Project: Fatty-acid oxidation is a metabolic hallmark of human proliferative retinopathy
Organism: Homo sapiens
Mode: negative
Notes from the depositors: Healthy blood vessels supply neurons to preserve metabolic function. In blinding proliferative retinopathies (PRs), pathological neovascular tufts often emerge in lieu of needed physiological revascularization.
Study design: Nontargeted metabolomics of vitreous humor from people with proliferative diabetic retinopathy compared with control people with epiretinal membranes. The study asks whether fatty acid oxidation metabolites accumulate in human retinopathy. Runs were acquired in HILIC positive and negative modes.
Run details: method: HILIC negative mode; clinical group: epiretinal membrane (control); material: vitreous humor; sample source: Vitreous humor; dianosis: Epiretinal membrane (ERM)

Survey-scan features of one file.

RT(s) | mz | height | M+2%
299 | 320.997 | 2.1e5 | -
299 | 83.036 | 1.6e5 | -
299 | 403.000 | 1.6e5 | -
299 | 661.375 | 1.4e5 | -
299 | 141.029 | 2.8e5 | -
299 | 599.381 | 2.6e5 | -
299 | 541.338 | 1.8e5 | -
299 | 293.829 | 1.4e5 | -
299 | 299.063 | 2.9e5 | -
299 | 482.302 | 1.7e5 | -
299 | 289.073 | 1.7e5 | -
300 | 120.415 | 1.7e5 | -
300 | 213.075 | 2.6e5 | -
300 | 212.089 | 1.3e5 | -
300 | 513.327 | 1.6e5 | -
301 | 212.086 | 4.1e5 | -
301 | 141.029 | 2.3e5 | -
301 | 87.009 | 1.8e6 | -
301 | 121.030 | 3.9e5 | -
301 | 414.255 | 2.3e5 | -
301 | 175.061 | 1.9e5 | -
302 | 304.170 | 1.6e5 | -
302 | 527.323 | 1.5e5 | -
302 | 519.333 | 1.9e5 | -
302 | 155.002 | 1.7e6 | -
302 | 554.372 | 3.5e5 | -
302 | 553.338 | 1.7e5 | -
302 | 233.046 | 1.4e5 | -
302 | 202.026 | 1.4e5 | -
302 | 207.059 | 2.0e5 | -
302 | 489.285 | 1.6e5 | -
303 | 119.017 | 1.6e6 | -
303 | 225.080 | 6.1e5 | -
303 | 207.080 | 1.8e5 | -
303 | 174.041 | 1.7e5 | -
303 | 261.128 | 1.9e5 | -
303 | 287.098 | 1.7e5 | -
303 | 535.328 | 1.4e5 | -
304 | 208.069 | 9.8e5 | -
304 | 113.024 | 1.8e5 | -
304 | 130.944 | 1.5e5 | -
304 | 283.029 | 1.4e5 | -
304 | 205.054 | 3.9e5 | -
304 | 117.001 | 3.6e5 | -
304 | 267.036 | 3.2e5 | -
304 | 309.083 | 2.3e5 | -
304 | 541.338 | 1.7e5 | -
304 | 551.359 | 1.6e5 | -
304 | 108.996 | 1.6e6 | -
304 | 202.054 | 2.4e5 | -
304 | 469.289 | 2.1e5 | -
304 | 286.105 | 3.9e5 | -
304 | 235.064 | 2.6e5 | -
305 | 420.265 | 1.4e5 | -
305 | 90.986 | 2.8e5 | -
305 | 71.014 | 1.6e5 | -
305 | 203.023 | 1.3e5 | -
306 | 76.970 | 1.1e6 | -
306 | 246.981 | 2.6e5 | -
306 | 277.057 | 1.4e5 | -
306 | 194.053 | 7.1e5 | -
306 | 195.058 | 2.0e5 | -
306 | 369.105 | 1.6e5 | -
306 | 175.036 | 4.9e5 | -
306 | 488.287 | 3.6e5 | -
306 | 272.089 | 2.6e5 | -
306 | 116.027 | 2.1e5 | -
306 | 539.323 | 2.0e5 | -
306 | 397.136 | 1.5e5 | -
306 | 142.975 | 1.4e5 | -
306 | 295.068 | 1.3e5 | -
306 | 211.065 | 1.1e6 | -
306 | 168.963 | 8.2e5 | -
306 | 365.110 | 3.0e5 | -
306 | 227.076 | 1.8e5 | -
307 | 175.051 | 5.4e5 | -
307 | 179.056 | 1.4e5 | -
307 | 119.017 | 1.6e6 | -
307 | 187.973 | 7.5e5 | -
307 | 261.057 | 1.3e5 | -
308 | 351.094 | 4.4e5 | -
308 | 301.096 | 3.0e5 | -
308 | 383.120 | 2.3e5 | -
308 | 530.298 | 1.9e5 | -
308 | 207.060 | 1.5e5 | -
308 | 515.305 | 2.5e5 | -
308 | 212.061 | 1.4e5 | -
308 | 196.994 | 9.2e5 | -
308 | 213.075 | 3.0e5 | -
308 | 487.284 | 2.0e5 | -
309 | 214.082 | 2.6e5 | -
309 | 99.009 | 1.7e5 | -
309 | 132.012 | 1.4e5 | -
309 | 249.977 | 1.5e5 | -
310 | 207.079 | 1.5e5 | -
310 | 76.970 | 1.2e6 | -
310 | 174.013 | 3.0e5 | -
310 | 254.020 | 1.8e5 | -
310 | 189.969 | 1.7e5 | -
311 | 175.053 | 1.9e5 | -
311 | 249.038 | 2.8e5 | -
312 | 195.050 | 1.3e6 | -
312 | 71.014 | 1.6e5 | -
313 | 247.041 | 6.4e5 | -
313 | 255.016 | 6.1e5 | -
313 | 141.011 | 5.9e5 | -
313 | 141.012 | 4.6e5 | -
313 | 142.999 | 2.8e5 | -
313 | 87.009 | 1.6e6 | -
313 | 176.949 | 8.7e5 | -
313 | 176.984 | 7.4e5 | -
313 | 78.966 | 3.7e5 | -
313 | 215.074 | 3.2e5 | -
313 | 110.992 | 3.1e5 | -
313 | 188.970 | 1.6e6 | -
314 | 198.990 | 2.6e5 | -
314 | 214.079 | 1.9e5 | -
314 | 557.346 | 1.4e5 | -
314 | 287.043 | 5.6e5 | -
314 | 135.030 | 3.9e5 | -
314 | 115.004 | 2.6e5 | -
314 | 489.284 | 1.6e5 | -
314 | 432.265 | 1.4e5 | -
315 | 156.997 | 9.0e5 | -
315 | 87.009 | 1.7e6 | -
315 | 98.972 | 1.7e6 | -
315 | 175.953 | 4.5e5 | -
315 | 146.046 | 9.9e5 | -
316 | 141.020 | 1.0e6 | -
316 | 97.976 | 2.7e5 | -
316 | 71.014 | 1.5e5 | -
316 | 204.971 | 1.5e5 | -
316 | 450.323 | 1.4e5 | -
316 | 190.966 | 1.7e5 | -
316 | 76.970 | 1.2e6 | -
317 | 141.023 | 5.4e5 | -
317 | 271.031 | 1.7e5 | -
317 | 108.996 | 1.6e6 | -
317 | 238.994 | 1.4e5 | -
318 | 286.046 | 1.6e5 | -
318 | 142.975 | 1.8e5 | -
318 | 202.987 | 1.4e5 | -
318 | 212.061 | 1.4e5 | -
318 | 76.970 | 1.3e6 | -
318 | 369.105 | 1.6e5 | -
318 | 207.060 | 1.4e5 | -
319 | 141.021 | 1.2e6 | -
319 | 189.003 | 1.3e5 | -
319 | 119.017 | 1.2e6 | -
319 | 168.019 | 3.9e5 | -
319 | 124.015 | 2.0e5 | -
319 | 197.032 | 6.1e5 | -
319 | 141.012 | 4.8e5 | -
320 | 141.012 | 3.8e5 | -
320 | 73.029 | 1.4e5 | -
320 | 141.024 | 5.3e5 | -
320 | 141.026 | 1.8e5 | -
321 | 203.023 | 1.6e5 | -
321 | 141.012 | 3.5e5 | -
321 | 172.950 | 1.5e5 | -
322 | 119.017 | 1.2e6 | -
322 | 191.020 | 2.3e5 | -
322 | 112.986 | 1.7e5 | -
322 | 129.019 | 1.6e5 | -
322 | 172.965 | 1.6e5 | -
322 | 495.304 | 1.5e5 | -
322 | 115.004 | 1.7e5 | -
322 | 320.997 | 1.3e5 | -
322 | 414.255 | 1.7e5 | -
322 | 188.978 | 1.4e5 | -
323 | 141.011 | 6.3e5 | -
323 | 175.035 | 4.1e5 | -
323 | 175.037 | 3.5e5 | -
323 | 246.995 | 2.0e5 | -
323 | 207.059 | 1.5e5 | -
323 | 141.026 | 1.4e5 | -
323 | 120.425 | 2.0e5 | -
323 | 167.378 | 1.6e5 | -
323 | 277.390 | 1.5e5 | -
324 | 540.318 | 2.5e5 | -
324 | 99.009 | 1.3e5 | -
324 | 212.089 | 1.6e5 | -
325 | 172.950 | 1.7e5 | -
325 | 481.318 | 1.3e5 | -
325 | 141.012 | 4.1e5 | -
326 | 489.284 | 1.3e5 | -
327 | 213.075 | 2.5e5 | -
327 | 83.036 | 1.3e5 | -
327 | 172.965 | 1.5e5 | -
328 | 141.012 | 4.5e5 | -
328 | 141.011 | 4.1e5 | -
328 | 156.997 | 4.0e5 | -
328 | 471.261 | 2.3e5 | -
328 | 194.979 | 1.8e5 | -
328 | 514.303 | 8.6e5 | -
328 | 299.081 | 3.0e5 | -
329 | 617.350 | 1.4e5 | -
329 | 132.012 | 1.6e5 | -
330 | 249.977 | 1.7e5 | -
333 | 172.965 | 1.8e5 | -
